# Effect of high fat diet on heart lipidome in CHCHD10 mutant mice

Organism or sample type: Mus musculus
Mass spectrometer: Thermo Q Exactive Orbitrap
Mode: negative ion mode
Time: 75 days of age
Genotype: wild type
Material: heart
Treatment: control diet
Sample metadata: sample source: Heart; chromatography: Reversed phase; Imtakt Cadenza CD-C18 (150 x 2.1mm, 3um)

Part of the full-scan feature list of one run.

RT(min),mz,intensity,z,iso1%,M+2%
5.81,635.2221,6.7e4,-,-,-
5.81,207.1389,5.5e4,-,-,-
5.81,703.2093,5.0e4,-,-,-
5.81,559.3747,4.9e4,-,-,-
5.83,388.2530,2.3e5,1,25,-
5.83,396.1463,5.4e4,-,-,-
5.83,592.3281,5.1e4,1,30,-
5.85,235.9261,5.5e4,-,-,-
5.85,546.2863,5.2e4,-,-,-
5.87,502.2949,2.3e5,1,34,-
5.87,584.2537,8.1e4,-,-,-
5.87,1010.5748,5.7e4,-,-,-
5.87,570.2840,5.3e4,-,-,-
5.87,1032.5572,4.6e4,1,57,-
5.88,611.2728,2.6e5,1,29,-
5.88,662.2700,2.2e5,1,25,6
5.88,243.1966,1.2e5,1,17,-
5.88,624.2712,1.1e5,1,24,-
5.88,610.2562,1.0e5,-,-,-
5.88,656.2529,9.7e4,1,32,-
5.88,646.2528,8.8e4,1,31,-
5.88,1053.5957,6.6e4,1,47,-
5.88,730.2574,6.2e4,-,-,-
5.88,724.2401,5.4e4,1,51,-
5.88,679.2615,5.1e4,1,39,-
5.88,678.2442,4.8e4,-,-,-
5.88,1075.5771,4.7e4,-,-,-
5.90,1021.6277,1.1e5,1,54,24
5.90,548.3364,5.5e4,-,-,-
5.92,480.3098,2.4e5,1,25,-
5.92,535.3046,1.6e5,1,27,-
5.92,670.2896,7.5e4,1,31,-
5.92,598.2894,5.9e4,-,-,-
5.92,1035.6649,5.6e4,1,43,-
5.92,381.2316,4.6e4,-,-,-
5.94,676.3061,2.0e5,1,31,-
5.94,530.3023,1.7e5,1,30,28
5.94,592.3038,1.3e5,-,-,-
5.94,558.3248,9.3e4,-,-,-
5.94,624.2931,7.1e4,-,-,-
5.94,660.2901,6.9e4,1,30,-
5.94,744.2933,6.5e4,1,34,-
5.94,692.2806,5.0e4,-,-,-
5.96,473.2828,3.9e5,1,31,5
5.98,489.2780,2.3e5,1,31,6
5.98,464.2785,6.4e4,1,25,-
5.98,293.2126,5.7e4,-,-,-
5.98,623.1649,5.0e4,1,37,60
6.00,684.3501,9.7e4,1,31,-
6.00,633.3531,5.3e4,-,-,-
6.02,409.2367,9.3e4,1,20,-
6.04,554.2883,8.0e4,1,31,-
6.04,1047.6433,4.9e4,1,61,-
6.06,770.3090,1.2e5,1,24,-
6.06,686.3049,1.2e5,1,35,-
6.06,585.3047,1.1e5,1,29,-
6.06,590.3809,5.8e4,-,-,-
6.06,786.2830,5.2e4,-,-,-
6.06,787.2997,4.9e4,-,-,-
6.06,832.2794,4.8e4,-,-,-
6.06,488.3600,4.7e4,-,-,-
6.08,702.3217,4.1e5,1,28,6
6.08,556.3176,3.9e5,-,-,-
6.08,574.3934,3.6e5,1,20,-
6.08,618.3183,3.1e5,1,34,-
6.08,1087.6940,2.2e5,1,60,-
6.08,651.3261,1.8e5,1,33,-
6.08,696.3047,1.7e5,1,33,-
6.08,650.3078,1.5e5,-,-,-
6.08,764.2923,9.9e4,1,35,-
6.08,719.3123,9.4e4,-,-,-
6.08,714.2771,8.6e4,-,-,-
6.08,718.2947,8.3e4,-,-,-
6.08,572.3841,7.0e4,-,-,-
6.08,299.2591,6.7e4,-,-,-
6.08,754.2927,6.3e4,-,-,-
6.08,281.2484,5.3e4,-,-,-
6.08,711.2703,5.3e4,-,-,-
6.10,506.3251,4.8e5,1,27,-
6.10,712.2757,8.3e4,-,-,-
6.10,1113.6481,5.7e4,-,-,-
6.12,1129.6665,3.6e5,1,64,-
6.12,1078.6692,1.6e5,1,57,-
6.12,1197.6544,1.3e5,-,-,-
6.12,693.2939,1.3e5,-,-,-
6.12,666.2772,7.7e4,-,-,-
6.14,1021.6266,9.1e4,-,-,-
6.16,1171.6390,3.9e5,1,57,21
6.16,293.1758,2.3e5,-,-,-
6.16,1547.9832,2.2e5,1,69,-
6.16,1165.6196,1.8e5,1,74,-
6.16,1557.0096,1.8e5,1,91,39
6.16,834.5320,1.3e5,1,45,-
6.16,820.5167,1.2e5,-,-,-
6.16,584.3573,1.1e5,-,-,-
6.16,640.2560,7.6e4,-,-,-
6.16,481.2575,4.6e4,-,-,-
6.18,670.2885,4.6e5,1,40,-
6.18,692.9962,3.9e5,1,52,-
6.18,1087.6331,3.7e5,1,57,-
6.18,1025.6341,3.3e5,1,53,70
6.18,1120.6357,3.0e5,1,65,22
6.18,688.2609,2.8e5,1,41,37
6.18,660.2898,2.4e5,1,39,-
6.18,1119.6264,2.2e5,-,-,-
6.18,1598.9803,2.0e5,1,89,-
6.18,1366.9773,1.9e5,-,-,-
6.18,1093.6213,1.8e5,1,46,46
6.18,540.6671,1.5e5,-,-,-
6.18,540.0046,1.5e5,-,-,-
6.18,1155.6208,1.3e5,-,-,-
6.18,1233.6056,1.2e5,-,-,-
6.18,681.4102,1.2e5,-,-,-
6.18,806.2630,1.0e5,-,-,-
6.18,584.3203,1.0e5,-,-,-
6.18,523.3050,9.2e4,-,-,-
6.18,710.2449,8.9e4,-,-,-
6.18,753.2417,8.3e4,1,70,-
6.18,221.1542,8.1e4,-,-,-
6.18,435.2512,8.0e4,-,-,-
6.20,624.2912,4.6e5,-,-,-
6.20,598.2881,2.7e5,1,24,31
6.20,685.2538,2.3e5,-,-,-
6.20,738.2768,2.1e5,1,35,-
6.20,692.0002,1.9e5,-,-,-
6.20,692.2797,1.8e5,-,-,-
6.20,686.2597,1.7e5,-,-,-
6.20,1187.6117,1.5e5,1,74,-
6.20,654.3107,1.1e5,-,-,-
6.20,255.2325,1.1e5,-,-,-
6.20,1134.5796,1.0e5,1,113,-
6.20,619.3397,9.1e4,-,-,-
6.20,1239.6252,8.9e4,-,-,-
6.20,727.2646,8.8e4,-,-,-
6.20,681.2589,8.7e4,-,-,-
6.20,842.3732,6.4e4,-,-,-
6.20,1521.9664,6.0e4,-,-,-
6.22,625.3110,3.5e5,1,37,-
6.22,269.2121,2.1e5,1,13,-
6.22,744.2930,1.5e5,-,-,-
6.22,728.2753,1.2e5,-,-,-
6.22,1023.6419,1.0e5,-,-,-
6.22,294.1788,6.9e4,-,-,-
6.22,708.2437,6.5e4,-,-,-
6.22,806.5007,5.9e4,-,-,-
6.22,677.2804,5.2e4,-,-,-
6.22,391.2255,4.9e4,-,-,-
6.24,1565.0546,8.5e4,-,-,-
6.24,321.2105,4.8e4,-,-,-
6.26,1136.7090,3.1e5,1,56,-
6.26,1085.7120,1.6e5,1,56,-
6.26,1204.6976,1.1e5,-,-,-
6.26,1058.6963,9.2e4,-,-,-
6.26,1566.9632,8.6e4,-,-,-
6.26,639.3442,4.7e4,-,-,-
6.26,1166.9896,4.6e4,-,-,-
6.28,625.3616,3.5e5,1,33,20
6.28,657.3520,1.9e5,-,-,-
6.28,703.3503,1.8e5,-,-,-
6.28,658.3690,1.6e5,1,35,-
6.28,725.3404,9.0e4,-,-,-
6.28,1118.7731,8.7e4,-,-,-
6.28,777.3524,8.4e4,-,-,-
6.28,718.3182,8.3e4,-,-,-
6.28,249.9777,6.1e4,-,-,-
6.28,687.3711,5.9e4,-,-,-
6.28,512.3628,4.8e4,-,-,-
6.29,563.3616,4.8e5,1,29,37
6.29,709.3653,3.9e5,1,31,-
6.29,484.3312,3.1e5,-,-,-
6.29,1169.7690,2.4e5,1,50,-
6.29,1013.7307,2.1e5,1,49,-
6.29,1006.6857,1.9e5,1,62,-
6.29,719.3155,1.2e5,1,23,80
6.29,631.3495,1.1e5,1,21,-
6.29,640.3708,1.1e5,-,-,-
6.29,1111.7300,1.0e5,1,88,-
6.29,693.3475,8.9e4,1,64,-
6.29,1179.7153,7.9e4,-,-,-
6.29,1230.7131,7.8e4,1,56,-
6.29,571.3774,7.2e4,-,-,-
6.29,589.3742,6.1e4,-,-,-
6.29,699.3369,5.8e4,-,-,-
6.29,1154.6993,5.5e4,-,-,-
6.29,271.2275,4.9e4,-,-,-
6.31,556.3178,4.6e5,-,-,-
6.31,592.3622,4.5e5,1,32,-
6.31,1087.6935,3.3e5,1,62,27
6.31,1162.7258,2.4e5,1,66,-
6.31,650.3076,1.8e5,-,-,-
6.31,651.3251,1.7e5,1,29,-
6.31,696.3042,1.4e5,1,45,-
6.31,686.3043,1.3e5,1,17,-
6.31,497.2881,1.3e5,-,-,-
6.31,624.3077,1.1e5,-,-,-
6.31,714.2760,1.0e5,-,-,-
6.31,771.3361,9.3e4,-,-,-
6.31,548.3009,7.0e4,-,-,-
6.31,1223.6711,5.3e4,-,-,-
6.31,707.4256,5.1e4,-,-,-
